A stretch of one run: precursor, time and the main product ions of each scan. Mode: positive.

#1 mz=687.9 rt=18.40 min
++++ [>60%]: 429.7,430.8,431.8
+++ [25-60%]: 428.8,432.8
++ [5-25%]: 284.6,355.8,356.9,357.8,358.6,359.4,360.3,361.5,687.8

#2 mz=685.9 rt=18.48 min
++++ [>60%]: 428.8,429.9,430.8
+++ [25-60%]: 358.6
++ [5-25%]: 239.9,342.9,354.7,355.8,356.8,359.5,360.5,685.9
+ [<5%]: 284.9,372.7

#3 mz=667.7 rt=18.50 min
++++ [>60%]: 604.0,644.2
+++ [25-60%]: 580.4,641.9
++ [5-25%]: 454.0,527.2

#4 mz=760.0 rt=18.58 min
++++ [>60%]: 298.5,502.7,503.7
+++ [25-60%]: 299.5,300.5,428.7,429.8,504.7
++ [5-25%]: 280.8,358.1,359.4,360.4,430.7,759.8

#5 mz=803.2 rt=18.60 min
++++ [>60%]: 412.9
++ [5-25%]: 429.6,626.8,645.9,673.9,708.8,785.0,803.2
+ [<5%]: 282.5,462.7,729.6,743.3,758.9,796.6

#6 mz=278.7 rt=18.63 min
++++ [>60%]: 204.6,278.9
+++ [25-60%]: 166.7
++ [5-25%]: 140.5,143.0,148.8,165.9,203.9,206.8,232.8,250.8,260.4,261.0,261.8

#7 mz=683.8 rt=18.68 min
++++ [>60%]: 428.7
+++ [25-60%]: 358.4
++ [5-25%]: 354.8
+ [<5%]: 268.8,284.5,444.5,460.5

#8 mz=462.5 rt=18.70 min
++++ [>60%]: 462.8
+++ [25-60%]: 444.1,444.8
++ [5-25%]: 333.3,351.7,361.4,397.4,399.0,415.7,421.6,429.8,430.4,432.0,453.5

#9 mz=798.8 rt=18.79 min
++++ [>60%]: 629.7,798.9
+++ [25-60%]: 575.6,650.8,665.9,717.4,738.9
++ [5-25%]: 425.8,500.6,660.7,694.0,711.1,767.4,784.7

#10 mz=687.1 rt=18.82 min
++++ [>60%]: 429.8,430.8,431.7,686.9
+++ [25-60%]: 360.5,428.8
++ [5-25%]: 286.4,354.8,355.7,356.7,358.0,358.7,359.5,361.6

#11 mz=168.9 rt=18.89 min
++++ [>60%]: 108.7,168.8
+++ [25-60%]: 150.6
++ [5-25%]: 106.8,122.9,140.6,150.0
+ [<5%]: 83.6,85.8,97.6,126.6,136.6,151.4,153.2

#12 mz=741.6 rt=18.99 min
++++ [>60%]: 665.1
+++ [25-60%]: 494.1,534.3,581.8,614.1,667.5,709.1
++ [5-25%]: 327.2,485.1,507.2,519.5,709.9,722.7

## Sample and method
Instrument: LCQ Advantage
Preparation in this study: Culture extracts fractionated into seven fractions (A-G), each run in triplicate; LC-MS/MS on an LCQ Advantage ion trap.
Study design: Pseudomonas aeruginosa PA14 was grown with or without the bile acid taurolithocholic acid (TLCA) to see how it alters specialized metabolism. Extracts were separated into fractions A-G and analysed by tandem MS, with media-only and media plus TLCA controls.
Run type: medium control
Treatment: taurolithocholic acid (TLCA)
Study: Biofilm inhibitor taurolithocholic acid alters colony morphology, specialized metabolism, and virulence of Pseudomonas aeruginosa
